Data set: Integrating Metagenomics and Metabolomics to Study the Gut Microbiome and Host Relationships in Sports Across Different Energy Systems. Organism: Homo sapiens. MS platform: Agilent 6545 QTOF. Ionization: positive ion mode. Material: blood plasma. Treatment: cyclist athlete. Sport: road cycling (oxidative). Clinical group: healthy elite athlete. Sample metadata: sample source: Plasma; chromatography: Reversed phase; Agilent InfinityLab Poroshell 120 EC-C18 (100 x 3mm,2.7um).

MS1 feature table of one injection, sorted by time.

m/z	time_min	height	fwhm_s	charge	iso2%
119.087	8.76	1.3e3	17	-	-
1086.360	8.78	5.7e3	7	-	-
1086.616	8.78	3.5e3	5	2	-
966.547	8.78	1.3e3	7	-	-
966.501	8.79	7.5e3	8	-	-
966.613	8.79	7.3e3	8	-	-
1087.245	8.79	5.9e3	7	1	-
966.946	8.79	4.9e3	7	-	-
1087.750	8.79	3.2e3	8	-	-
1090.059	8.79	3.1e3	6	-	-
1089.932	8.79	2.4e3	6	2	-
1090.186	8.79	2.3e3	5	-	-
87.924	8.79	2.1e3	21	-	-
967.169	8.79	1.5e3	18	-	-
967.278	8.79	1.3e3	17	-	-
1087.371	8.81	6.9e3	9	-	-
966.389	8.81	5.6e3	10	3	-
1087.613	8.81	4.9e3	7	3	-
93.034	8.81	3.4e3	6	-	-
952.162	8.81	3.0e3	9	3	-
121.040	8.81	2.4e3	7	-	-
1088.437	8.81	1.9e3	5	-	-
1097.049	8.81	1.8e3	7	-	-
1070.930	8.83	8.6e3	10	1	-
966.836	8.83	4.8e3	9	-	-
952.271	8.83	3.5e3	12	3	-
1071.362	8.83	3.5e3	10	-	-
1071.479	8.83	3.4e3	9	3	-
1071.607	8.83	3.3e3	8	-	-
1094.180	8.83	2.7e3	11	-	-
952.717	8.83	2.6e3	7	-	-
1071.758	8.83	2.1e3	7	-	-
952.052	8.83	2.0e3	7	3	-
1071.858	8.83	2.0e3	8	-	-
200.238	8.83	1.8e3	4	-	-
1078.293	8.83	1.7e3	13	-	-
1094.674	8.83	1.6e3	8	-	-
1078.043	8.83	1.5e3	12	-	-
1071.991	8.83	1.4e3	6	-	-
1070.804	8.84	5.6e3	8	-	-
456.332	8.84	3.7e3	4	-	-
1071.732	8.84	3.0e3	6	3	-
1088.001	8.84	1.9e3	9	-	-
109.101	8.84	1.9e3	14	-	-
1094.552	8.84	1.8e3	8	-	-
70.942	8.84	1.7e3	12	-	-
342.264	8.86	8.6e3	5	-	-
440.278	8.86	6.2e3	4	-	-
1058.424	8.86	3.0e3	8	2	-
302.216	8.86	2.5e3	4	-	-
207.175	8.86	1.7e3	6	-	-
1077.919	8.86	1.6e3	10	2	-
123.117	8.86	1.4e3	16	-	-
93.984	8.86	1.3e3	30	-	-
1058.676	8.87	4.7e3	8	-	-
1058.549	8.87	3.5e3	8	-	-
414.301	8.87	3.5e3	4	-	-
1058.800	8.87	2.6e3	12	-	-
1070.680	8.87	1.9e3	7	-	-
1059.050	8.89	2.0e3	7	-	-
1077.796	8.89	1.4e3	7	-	-
1058.931	8.91	1.5e3	7	-	-
270.280	8.92	3.3e3	4	-	-
1082.936	8.92	2.5e3	9	-	-
718.279	8.92	2.2e3	5	2	-
1066.804	8.92	2.0e3	10	-	-
135.080	8.92	1.4e3	7	-	-
244.264	8.94	8.8e3	4	1	-
235.006	8.94	4.0e3	5	-	-
332.317	8.94	3.3e3	4	-	-
1082.809	8.94	2.8e3	8	2	-
1067.057	8.94	2.6e3	9	-	-
1083.063	8.94	2.5e3	6	-	-
209.154	8.94	2.2e3	5	-	-
1083.437	8.94	1.3e3	11	-	-
1092.674	8.94	1.3e3	8	-	-
288.255	8.96	3.0e3	4	-	-
1083.187	8.96	2.1e3	9	-	-
122.054	8.96	1.6e3	20	-	-
121.072	8.96	1.3e3	28	-	-
1067.305	8.97	2.4e3	5	-	-
1066.929	8.97	2.3e3	10	-	-
263.081	8.97	1.8e3	6	-	-
105.034	8.99	1.4e3	4	-	-
106.942	8.99	1.3e3	10	-	-
357.279	9.01	2.0e3	7	-	-
105.070	9.01	1.4e3	39	-	-
338.343	9.01	1.4e3	29	-	-
214.254	9.02	4.0e3	5	1	-
760.581	9.02	1.7e3	5	-	-
242.284	9.02	1.5e3	5	-	-
107.049	9.04	3.1e3	16	-	-
67.998	9.04	1.6e3	28	-	-
412.307	9.06	1.4e3	3	-	-
209.060	9.07	7.2e3	4	1	-
258.279	9.11	1.7e3	6	-	-
119.088	9.12	1.3e3	20	-	-
616.177	9.14	1.8e3	4	-	-
356.279	9.16	6.1e3	5	1	-
106.087	9.16	5.8e3	4	-	-
286.275	9.16	3.0e3	8	1	-
268.264	9.16	2.9e3	9	-	-
392.279	9.16	2.7e3	3	-	-
332.298	9.16	2.3e3	4	-	-
289.326	9.17	6.9e3	5	-	-
388.306	9.19	2.7e3	4	1	-
378.240	9.22	5.6e3	4	1	-
251.128	9.22	4.9e3	4	-	-
135.044	9.22	4.9e3	27	-	-
139.039	9.22	1.5e3	6	-	-
262.253	9.24	7.3e3	4	-	-
153.054	9.24	2.8e3	4	-	-
965.380	9.24	1.4e3	13	-	-
286.145	9.25	4.3e3	3	-	-
333.167	9.25	3.7e3	5	-	-
382.296	9.25	2.9e3	3	-	-
102.091	9.25	1.4e3	28	-	-
311.186	9.27	3.8e3	4	-	-
237.113	9.27	3.5e3	5	-	-
255.124	9.27	3.1e3	4	-	-
174.992	9.29	2.1e3	5	-	-
304.285	9.30	3.6e3	5	1	-
366.264	9.30	1.8e3	3	-	-
80.974	9.30	1.3e3	6	-	-
540.367	9.32	4.6e3	6	1	-
466.293	9.32	2.2e3	4	-	-
106.992	9.32	1.9e3	23	-	-
121.101	9.34	1.4e3	6	-	-
458.348	9.35	7.9e3	3	-	-
316.249	9.35	6.0e3	4	-	-
368.280	9.35	5.6e3	5	-	-
461.291	9.39	5.5e3	4	-	-
966.449	9.40	2.9e3	6	-	-
1088.365	9.40	2.1e3	9	3	-
1090.810	9.40	1.6e3	8	-	-
1086.939	9.42	9.0e3	6	2	-
1023.417	9.42	8.5e3	7	1	-
1023.477	9.42	6.1e3	7	1	-
1087.565	9.42	6.0e3	8	1	20
1023.594	9.42	5.5e3	6	1	-
966.564	9.42	5.2e3	7	-	-
1086.877	9.42	5.1e3	7	2	-
1016.001	9.42	4.7e3	8	-	-
1087.627	9.42	4.4e3	7	1	-
1087.691	9.42	3.6e3	10	1	-
416.215	9.42	3.4e3	6	-	-
1023.652	9.42	3.4e3	7	1	-
966.395	9.42	3.2e3	8	-	-
966.510	9.42	3.2e3	7	-	-
966.667	9.42	3.1e3	9	-	-
1079.694	9.42	3.0e3	9	2	-
966.282	9.42	2.8e3	6	3	-
437.193	9.42	2.8e3	9	-	-
1080.435	9.42	2.3e3	12	-	-
1080.625	9.42	2.3e3	7	-	-
1090.561	9.42	2.2e3	9	-	-
1090.623	9.42	2.2e3	7	-	-
415.211	9.42	2.1e3	4	-	-
1024.726	9.42	2.0e3	6	-	-
1026.414	9.42	1.9e3	5	-	-
1086.751	9.42	1.9e3	6	1	-
1088.499	9.42	1.9e3	11	-	-
433.331	9.42	1.7e3	8	-	-
1082.427	9.42	1.6e3	8	-	-
1022.938	9.42	1.6e3	6	-	-
1023.833	9.42	1.5e3	7	-	-
1086.186	9.42	1.5e3	11	2	-
1015.765	9.44	8.3e3	7	-	-
1015.823	9.44	8.2e3	8	-	-
1023.299	9.44	7.2e3	7	-	-
1015.650	9.44	6.8e3	6	-	-
1023.535	9.44	5.6e3	9	1	-
1023.182	9.44	5.4e3	10	-	-
1015.588	9.44	5.1e3	8	-	-
1016.061	9.44	4.3e3	6	-	-
1015.527	9.44	3.6e3	9	-	-
1090.504	9.44	3.0e3	7	-	-
959.393	9.44	2.9e3	11	-	-
1016.234	9.44	2.8e3	6	-	-
1023.707	9.44	2.6e3	6	-	-
1087.745	9.44	2.4e3	10	-	-
1080.497	9.44	2.4e3	8	-	-
1082.557	9.44	2.4e3	10	-	-
1080.359	9.44	2.4e3	8	-	-
959.279	9.44	2.4e3	11	3	-
1071.556	9.44	2.4e3	9	1	-
1086.808	9.44	2.3e3	12	1	79
1008.234	9.44	2.3e3	11	-	-
959.229	9.44	2.3e3	7	3	-
288.156	9.44	2.1e3	13	-	-
1071.687	9.44	2.1e3	9	1	-
1023.771	9.44	2.0e3	5	1	-
1079.746	9.44	2.0e3	7	1	-
1023.005	9.44	1.9e3	8	-	-
1090.688	9.44	1.9e3	8	-	-
1018.878	9.44	1.9e3	7	-	-
702.341	9.44	1.8e3	9	-	-
1078.755	9.44	1.7e3	9	-	-
1082.612	9.44	1.6e3	13	-	-
1090.368	9.44	1.6e3	5	-	-
1026.534	9.44	1.5e3	13	-	-
1071.622	9.44	1.5e3	11	-	-
1017.174	9.44	1.4e3	6	-	-
1015.350	9.44	1.4e3	10	-	-
1026.649	9.44	1.3e3	8	-	-
1082.298	9.44	1.3e3	7	2	-
1078.937	9.45	8.1e3	7	2	-
1015.884	9.45	7.5e3	10	1	-
1015.942	9.45	6.7e3	10	1	-
1079.562	9.45	5.4e3	10	1	-
1023.239	9.45	5.4e3	8	-	-
1078.876	9.45	5.2e3	6	1	30
1023.128	9.45	4.7e3	6	-	-
1071.061	9.45	4.3e3	9	-	-
1016.115	9.45	3.8e3	7	1	-
959.450	9.45	3.7e3	6	-	-
1078.816	9.45	3.0e3	6	1	-
1079.677	9.45	3.0e3	9	2	-
1072.871	9.45	2.8e3	10	-	-
1008.292	9.45	2.8e3	14	-	-
1070.868	9.45	2.6e3	8	2	-
1015.472	9.45	2.0e3	10	-	-
1089.445	9.45	1.9e3	5	1	-
1008.056	9.45	1.9e3	10	-	-
1082.699	9.45	1.6e3	11	-	-
915.649	9.45	1.5e3	6	-	-
1088.890	9.45	1.3e3	7	-	-
1008.471	9.45	1.3e3	10	-	-
959.720	9.45	1.3e3	11	-	-
1071.308	9.47	5.5e3	8	-	-
357.279	9.47	4.6e3	5	-	-
1079.624	9.47	4.3e3	11	-	-
1070.997	9.47	3.7e3	8	2	-
1008.178	9.47	3.2e3	5	-	-
959.335	9.47	2.7e3	8	-	-
1008.117	9.47	2.1e3	8	-	-
1008.360	9.47	2.1e3	9	-	-
1072.809	9.47	2.1e3	10	-	-
1070.933	9.47	2.0e3	14	2	-
1074.500	9.47	1.9e3	6	-	-
1017.289	9.47	1.8e3	6	-	-
1009.762	9.47	1.7e3	9	-	-
1009.820	9.47	1.6e3	8	-	-
1072.621	9.47	1.6e3	13	3	-
1079.798	9.47	1.6e3	10	-	-
1026.766	9.47	1.6e3	9	-	-
1009.999	9.47	1.5e3	7	-	-
1016.997	9.47	1.3e3	9	-	-
1090.938	9.47	1.3e3	6	-	-
1071.121	9.49	4.9e3	7	-	-
1071.180	9.49	4.7e3	9	-	-
1071.248	9.49	4.6e3	10	-	-
1008.342	9.49	2.1e3	9	-	-
1082.365	9.49	2.1e3	6	2	-
966.842	9.49	2.1e3	5	-	-
277.253	9.49	2.0e3	22	-	-
1072.745	9.49	1.8e3	9	2	-
966.739	9.49	1.5e3	4	-	-
1072.493	9.49	1.5e3	9	2	-
1008.531	9.49	1.4e3	6	-	-
466.294	9.49	1.3e3	8	-	-
1018.949	9.49	1.3e3	10	-	-
1070.808	9.49	1.3e3	4	-	-
1086.820	9.50	2.7e3	12	-	-
1073.056	9.50	2.6e3	11	-	-
1008.411	9.50	2.4e3	9	-	-
966.383	9.50	2.1e3	7	-	-
1080.817	9.50	2.0e3	11	-	-
959.169	9.50	1.8e3	8	3	-
1065.118	9.50	1.6e3	7	-	-
1082.058	9.50	1.6e3	7	-	-
1086.294	9.50	1.6e3	7	-	-
1086.430	9.50	1.3e3	12	-	-
1073.119	9.52	3.0e3	9	-	-
214.254	9.52	2.4e3	4	-	-
1064.871	9.52	1.6e3	10	-	-
72.946	9.53	2.0e3	100	-	-
235.133	9.55	1.6e3	7	-	-
1064.989	9.55	1.4e3	12	-	-
316.286	9.57	4.2e3	4	-	-
415.322	9.58	2.1e3	4	-	-
447.311	9.58	1.9e3	4	-	-
71.929	9.60	5.6e3	135	-	-
316.321	9.60	1.7e3	9	-	-
1087.322	9.62	2.5e3	7	-	-
417.264	9.62	2.4e3	4	-	-
272.259	9.62	2.1e3	8	-	-
112.100	9.62	1.5e3	13	-	-
93.984	9.62	1.4e3	9	-	-
105.033	9.63	4.9e3	5	-	-
965.712	9.63	1.4e3	7	-	-
270.280	9.65	1.9e3	5	-	-
660.373	9.67	3.1e3	3	-	-
368.279	9.67	1.9e3	4	-	-
461.289	9.67	1.3e3	4	-	-
583.254	9.68	4.6e3	6	1	-
1087.186	9.68	2.3e3	14	-	-
582.247	9.70	4.0e3	5	-	-
299.306	9.72	4.9e3	4	-	-
228.269	9.73	3.8e3	6	-	-
128.951	9.73	1.7e3	28	-	-
1079.061	9.75	1.8e3	12	-	-
295.227	9.75	1.6e3	12	-	-
394.296	9.78	3.6e3	5	-	-
449.253	9.78	2.4e3	3	-	-
106.992	9.78	1.4e3	20	-	-
174.186	9.78	1.2e3	13	-	-
255.211	9.80	2.3e3	4	-	-
645.324	9.80	2.1e3	4	-	-
447.311	9.80	1.4e3	4	-	-
1087.369	9.80	1.4e3	15	-	-
76.943	9.80	1.4e3	5	-	-
1023.365	9.80	1.3e3	9	-	-
313.322	9.82	3.4e3	4	-	-
117.935	9.83	1.7e3	13	-	-
257.115	9.83	1.5e3	6	-	-
198.185	9.83	1.3e3	8	-	-
269.268	9.85	4.0e3	7	-	-
585.272	9.85	2.2e3	4	-	-
516.308	9.85	1.8e3	6	-	-
1023.236	9.85	1.3e3	12	-	-
966.398	9.86	1.3e3	9	-	-
258.280	9.88	1.7e3	4	-	-
101.948	9.88	1.3e3	8	-	-
492.309	9.91	2.3e3	4	1	-
394.296	9.91	2.1e3	5	-	-
1087.260	9.91	1.6e3	12	-	-
1015.765	9.91	1.3e3	11	-	-
393.309	9.93	2.6e3	3	-	-
95.085	9.93	1.8e3	6	-	-
268.282	9.93	1.3e3	9	-	-
104.062	9.95	6.2e3	4	-	-
129.054	9.95	6.1e3	5	-	-
103.054	9.95	4.9e3	5	-	-
117.070	9.95	4.4e3	3	-	-
133.065	9.95	3.6e3	5	-	-
91.054	9.95	2.7e3	4	-	-
490.291	9.95	1.8e3	5	-	-
125.000	9.95	1.3e3	6	-	-
120.110	9.95	1.3e3	4	-	-
105.070	9.96	5.1e3	4	-	-
295.118	9.96	5.0e3	4	-	-
147.065	9.96	4.8e3	4	-	-
397.201	9.96	4.2e3	4	-	-
460.269	9.96	3.8e3	5	1	-
446.253	9.96	3.3e3	4	-	-
111.044	9.96	2.9e3	5	-	-
77.039	9.96	2.7e3	11	-	-
69.034	9.96	1.4e3	3	-	-
177.128	10.00	7.6e3	4	1	-
149.060	10.00	3.6e3	8	-	-
273.110	10.00	2.9e3	4	-	-
195.065	10.00	2.4e3	4	-	-
317.360	10.01	1.8e3	5	-	-
106.086	10.05	6.7e3	5	-	-
167.070	10.05	5.2e3	4	-	-
121.028	10.05	4.9e3	4	-	-
243.139	10.05	1.8e3	4	-	-
438.299	10.05	1.8e3	4	-	-
95.049	10.05	1.3e3	5	-	-
310.236	10.06	3.1e3	4	-	-
288.289	10.06	1.9e3	5	-	-
201.128	10.06	1.5e3	6	-	-
272.295	10.06	1.5e3	5	-	-
249.221	10.06	1.4e3	9	-	-
121.101	10.08	1.2e3	45	-	-
344.280	10.10	4.4e3	5	-	-
362.247	10.10	2.8e3	6	1	-
370.296	10.15	6.4e3	7	1	-
461.290	10.15	5.4e3	4	1	-
85.944	10.15	1.8e3	17	-	-
492.309	10.16	2.3e3	12	-	-
300.327	10.18	1.7e3	6	-	-
584.263	10.19	7.2e3	4	-	-
583.255	10.19	1.5e3	7	-	-
506.265	10.21	6.8e3	3	-	-
510.278	10.21	6.5e3	5	-	-
567.226	10.21	6.3e3	5	-	-
415.212	10.21	5.6e3	4	-	-
557.198	10.21	5.6e3	4	1	-
606.260	10.21	5.6e3	4	1	-
450.298	10.21	3.9e3	5	-	-
568.232	10.21	3.9e3	5	-	-
437.195	10.21	3.4e3	5	-	-
625.184	10.21	3.1e3	4	-	-
635.214	10.21	2.8e3	5	-	-
578.266	10.21	2.6e3	4	-	-
615.155	10.21	2.1e3	4	-	-
552.262	10.21	2.0e3	4	-	-
813.308	10.21	2.0e3	4	-	-
228.269	10.21	1.7e3	16	-	-
588.255	10.21	1.6e3	4	-	-
125.000	10.21	1.6e3	5	-	-
285.243	10.21	1.5e3	4	-	-
106.087	10.23	7.9e3	5	-	-
101.060	10.23	3.5e3	5	-	-
298.311	10.23	1.7e3	4	-	-
780.552	10.23	1.3e3	16	-	-
360.347	10.24	1.7e3	6	-	-
272.295	10.26	5.5e3	4	-	-
